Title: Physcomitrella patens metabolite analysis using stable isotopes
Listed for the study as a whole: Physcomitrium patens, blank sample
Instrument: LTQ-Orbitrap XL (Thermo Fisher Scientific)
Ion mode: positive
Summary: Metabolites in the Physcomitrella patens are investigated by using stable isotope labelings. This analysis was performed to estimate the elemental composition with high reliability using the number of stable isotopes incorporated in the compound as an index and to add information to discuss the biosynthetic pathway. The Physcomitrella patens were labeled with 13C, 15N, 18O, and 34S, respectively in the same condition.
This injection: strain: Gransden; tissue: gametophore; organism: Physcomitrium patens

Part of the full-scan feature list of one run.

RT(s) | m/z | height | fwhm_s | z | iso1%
961 | 359.333 | 1.9e4 | 11 | - | -
961 | 197.713 | 1.9e4 | 9 | - | -
961 | 224.641 | 1.8e4 | 8 | - | -
961 | 359.321 | 1.6e4 | 15 | - | -
962 | 180.125 | 5.3e4 | 8 | 3 | 18
962 | 359.262 | 3.5e4 | 15 | - | -
962 | 359.226 | 2.0e4 | 11 | - | -
962 | 375.282 | 1.8e4 | 11 | 2 | 47
964 | 359.291 | 9.6e4 | 13 | 1 | 23
964 | 359.270 | 8.3e4 | 15 | 1 | 20
964 | 360.293 | 2.2e4 | 13 | - | -
966 | 335.127 | 5.2e4 | 14 | 1 | 12
966 | 281.113 | 1.6e4 | 9 | - | -
967 | 135.102 | 7.0e4 | 11 | - | -
967 | 152.128 | 2.9e4 | 11 | - | -
972 | 434.313 | 3.9e4 | 11 | - | -
974 | 256.850 | 9.8e4 | 11 | 3 | 45
974 | 217.660 | 7.4e4 | 11 | 2 | 22
974 | 384.772 | 3.8e4 | 11 | 2 | 39
974 | 434.129 | 3.3e4 | 9 | - | -
974 | 231.657 | 2.7e4 | 11 | 2 | 27
974 | 239.655 | 1.6e4 | 11 | - | -
976 | 102.091 | 8.2e4 | 51 | 1 | 5
976 | 353.144 | 5.5e4 | 12 | 1 | 14
976 | 326.145 | 3.5e4 | 9 | - | -
976 | 370.171 | 3.1e4 | 12 | - | -
976 | 355.148 | 2.9e4 | 9 | 1 | 13
976 | 335.134 | 2.5e4 | 9 | - | -
976 | 372.175 | 1.6e4 | 9 | - | -
978 | 284.207 | 1.1e5 | 12 | 1 | 10
978 | 195.088 | 9.9e4 | 98 | 1 | 7
978 | 160.097 | 2.6e4 | 12 | - | -
978 | 249.061 | 1.9e4 | 14 | - | -
978 | 247.165 | 1.8e4 | 10 | - | -
978 | 223.660 | 1.7e4 | 14 | 2 | 37
981 | 347.097 | 8.1e4 | 10 | 1 | 12
981 | 367.124 | 7.0e4 | 12 | - | -
981 | 382.134 | 4.1e4 | 10 | 1 | 15
981 | 349.113 | 2.5e4 | 17 | 1 | 19
981 | 365.108 | 2.1e4 | 10 | - | -
